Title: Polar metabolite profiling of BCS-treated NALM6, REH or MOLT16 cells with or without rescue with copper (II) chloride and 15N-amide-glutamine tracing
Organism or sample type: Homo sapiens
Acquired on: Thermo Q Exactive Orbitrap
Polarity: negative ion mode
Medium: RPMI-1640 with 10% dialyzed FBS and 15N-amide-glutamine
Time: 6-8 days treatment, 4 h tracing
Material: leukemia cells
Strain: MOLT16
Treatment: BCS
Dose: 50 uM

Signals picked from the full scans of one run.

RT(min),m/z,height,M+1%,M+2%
8.88,256.096,8.9e5,8,-
8.88,291.073,6.5e5,-,-
8.88,422.144,5.7e5,13,-
8.88,664.119,4.3e5,24,7
8.88,353.071,3.9e5,9,-
8.88,272.090,2.9e5,13,-
8.88,280.029,2.7e5,14,-
8.88,448.124,1.9e5,-,-
8.88,287.042,1.7e5,-,-
8.88,373.045,1.5e5,-,-
8.89,334.079,8.5e5,15,-
8.89,428.096,2.3e5,-,-
8.89,226.050,2.3e5,-,-
8.89,284.042,1.8e5,-,-
8.94,99.009,1.7e6,-,-
8.94,105.021,1.3e6,-,-
8.94,88.004,9.8e5,-,-
8.94,103.004,8.9e5,-,-
8.94,98.967,5.9e5,-,-
8.94,100.041,5.0e5,-,-
8.94,133.016,4.5e5,-,-
8.94,82.030,2.4e5,-,-
8.94,331.088,1.9e5,-,-
8.96,172.959,2.2e5,-,-
8.98,96.970,1.7e6,-,-
8.98,343.043,1.4e6,16,-
8.98,168.014,1.4e6,-,-
8.98,337.043,1.3e6,-,-
8.98,151.005,9.8e5,-,-
8.98,383.065,7.6e5,14,-
8.98,435.079,6.9e5,-,-
8.98,439.091,5.9e5,16,-
8.98,119.037,5.3e5,-,-
8.98,291.037,4.0e5,-,-
8.98,309.047,4.0e5,-,-
8.98,169.063,3.8e5,-,-
8.98,335.063,3.8e5,-,-
8.98,229.977,3.7e5,-,-
8.98,255.993,3.7e5,-,-
8.98,355.052,3.4e5,-,-
8.98,137.037,2.7e5,-,-
8.98,167.000,2.6e5,-,-
8.98,419.065,2.5e5,21,-
8.98,377.054,2.5e5,-,-
8.98,271.058,2.4e5,-,-
8.98,133.042,2.3e5,-,-
8.98,401.058,2.2e5,-,-
8.98,139.053,2.0e5,-,-
8.98,378.068,2.0e5,-,-
8.98,193.036,1.7e5,-,-
8.98,116.037,1.7e5,-,-
8.98,379.033,1.7e5,-,-
8.98,465.071,1.6e5,-,-
8.98,438.095,1.6e5,-,-
8.98,364.070,1.6e5,-,-
8.98,163.075,1.6e5,-,-
8.98,141.021,1.5e5,-,-
9.01,168.055,3.4e5,-,-
9.01,346.057,3.1e5,11,-
9.03,80.965,1.6e6,-,-
9.03,89.025,1.1e6,-,-
9.03,88.988,9.9e5,-,-
9.03,130.016,9.7e5,-,-
9.03,74.025,5.4e5,-,-
9.03,168.985,4.4e5,-,-
9.03,98.025,4.1e5,-,-
9.03,102.020,3.9e5,-,-
9.03,86.025,3.5e5,-,-
9.03,129.032,3.2e5,-,-
9.03,81.046,2.4e5,-,-
9.03,91.022,2.4e5,-,-
9.03,165.021,2.4e5,-,-
9.03,88.041,2.3e5,-,-
9.03,99.020,2.2e5,-,-
9.03,132.058,1.6e5,-,-
9.05,383.048,5.0e5,-,-
9.06,106.042,3.4e5,-,-
9.08,226.998,9.0e5,-,-
9.11,374.042,1.9e6,-,-
9.11,349.059,1.8e6,13,-
9.11,245.031,1.4e6,8,-
9.11,391.034,1.0e6,14,-
9.11,385.063,1.0e6,-,-
9.11,662.104,9.8e5,26,-
9.11,278.999,9.1e5,-,-
9.11,363.039,7.5e5,11,-
9.11,393.049,7.1e5,13,-
9.11,317.033,7.0e5,8,-
9.11,319.049,6.7e5,10,-
9.11,347.044,6.5e5,12,34
9.11,124.000,6.1e5,-,-
9.11,348.063,5.3e5,-,-
9.11,540.055,4.2e5,30,-
9.11,563.950,4.0e5,17,14
9.11,449.076,3.8e5,17,-
9.11,361.023,3.6e5,-,-
9.11,151.053,3.5e5,-,-
9.11,390.050,3.1e5,-,-
9.11,409.044,3.0e5,-,-
9.11,333.028,2.9e5,-,-
9.11,390.037,2.8e5,-,-
9.11,199.037,2.7e5,-,-
9.11,387.039,2.6e5,-,-
9.11,238.980,2.6e5,-,-
9.11,345.028,2.6e5,-,-
9.11,383.987,2.3e5,-,-
9.11,316.037,2.3e5,-,-
9.11,429.049,2.2e5,-,-
9.11,217.036,2.1e5,-,-
9.11,263.042,2.0e5,-,-
9.11,247.047,1.9e5,-,-
9.11,278.003,1.9e5,-,-
9.11,362.043,1.8e5,-,-
9.11,448.079,1.7e5,-,-
9.13,119.037,1.8e6,5,9
9.13,209.031,1.1e6,-,-
9.13,109.042,5.3e5,-,-
9.15,339.058,3.4e5,-,-
9.15,389.035,2.0e5,-,-
9.16,175.086,2.0e6,-,-
9.16,175.015,1.5e6,-,-
9.16,111.011,1.4e6,-,-
9.16,213.983,1.2e6,-,-
9.16,89.025,1.1e6,-,-
9.16,85.030,9.6e5,-,-
9.16,130.016,8.4e5,-,-
9.16,117.021,7.7e5,-,-
9.16,75.009,7.3e5,-,-
9.16,124.009,6.5e5,-,-
9.16,178.033,6.3e5,-,-
9.16,175.012,5.7e5,-,-
9.16,83.014,5.4e5,-,-
9.16,203.021,5.2e5,-,-
9.16,110.026,3.7e5,-,-
9.16,379.053,3.4e5,-,-
9.16,86.001,2.9e5,-,-
9.16,197.008,2.5e5,-,-
9.16,145.063,2.5e5,-,-
9.16,110.993,1.9e5,-,-
9.16,183.014,1.8e5,-,-
9.16,350.050,1.7e5,-,-
9.16,300.040,1.6e5,-,-
9.16,73.030,1.6e5,-,-
9.23,255.235,6.4e5,-,-
9.23,283.266,3.2e5,-,-
9.23,256.238,3.1e5,-,-
9.23,276.989,2.9e5,-,-
9.28,260.992,1.3e6,-,-
9.30,571.055,6.4e5,-,-
9.30,365.994,3.1e5,-,-
9.30,290.100,3.0e5,-,-
9.30,307.048,2.9e5,-,-
9.30,274.001,2.6e5,-,-
9.30,409.044,2.6e5,-,-
9.30,337.059,2.6e5,-,-
9.30,362.085,2.4e5,-,-
9.30,362.042,2.4e5,-,-
9.30,302.052,2.3e5,-,-
9.30,283.265,2.3e5,-,-
9.30,364.041,2.2e5,-,-
9.30,353.993,2.1e5,-,-
9.30,608.161,2.1e5,-,-
9.30,378.049,1.9e5,-,-
9.30,379.069,1.8e5,-,-
9.30,365.054,1.7e5,-,-
9.30,361.101,1.5e5,-,-
9.33,138.021,2.3e6,-,-
9.33,347.043,1.6e6,-,-
9.33,198.991,1.6e6,-,-
9.33,169.993,1.3e6,-,-
9.33,199.983,1.0e6,-,-
9.33,255.233,6.6e5,-,-
9.33,380.064,6.2e5,5,32
9.33,349.058,4.7e5,-,-
9.33,357.027,4.2e5,-,-
9.33,276.987,3.6e5,-,-
9.33,245.031,3.2e5,-,-
9.33,229.987,3.1e5,-,-
9.33,426.937,2.5e5,12,15
9.33,274.057,2.4e5,-,-
9.33,408.059,2.4e5,21,-
9.33,404.974,1.9e5,-,-
9.33,318.045,1.8e5,-,-
9.35,335.043,2.0e6,-,-
9.35,406.009,1.4e6,16,-
9.35,364.991,1.1e6,-,-
9.35,375.003,1.0e6,16,-
9.35,363.038,1.0e6,-,-
9.35,570.999,9.9e5,-,-
9.35,253.003,9.9e5,5,4
9.35,393.049,8.7e5,-,-
9.35,234.992,7.3e5,-,-
9.35,393.014,6.8e5,18,-
9.35,231.063,5.6e5,-,-
9.35,272.089,5.5e5,9,-
9.35,339.057,5.5e5,14,-
9.35,291.083,5.4e5,-,-
9.35,607.940,5.4e5,-,-
9.35,305.052,5.1e5,-,-
9.35,334.077,5.1e5,-,-
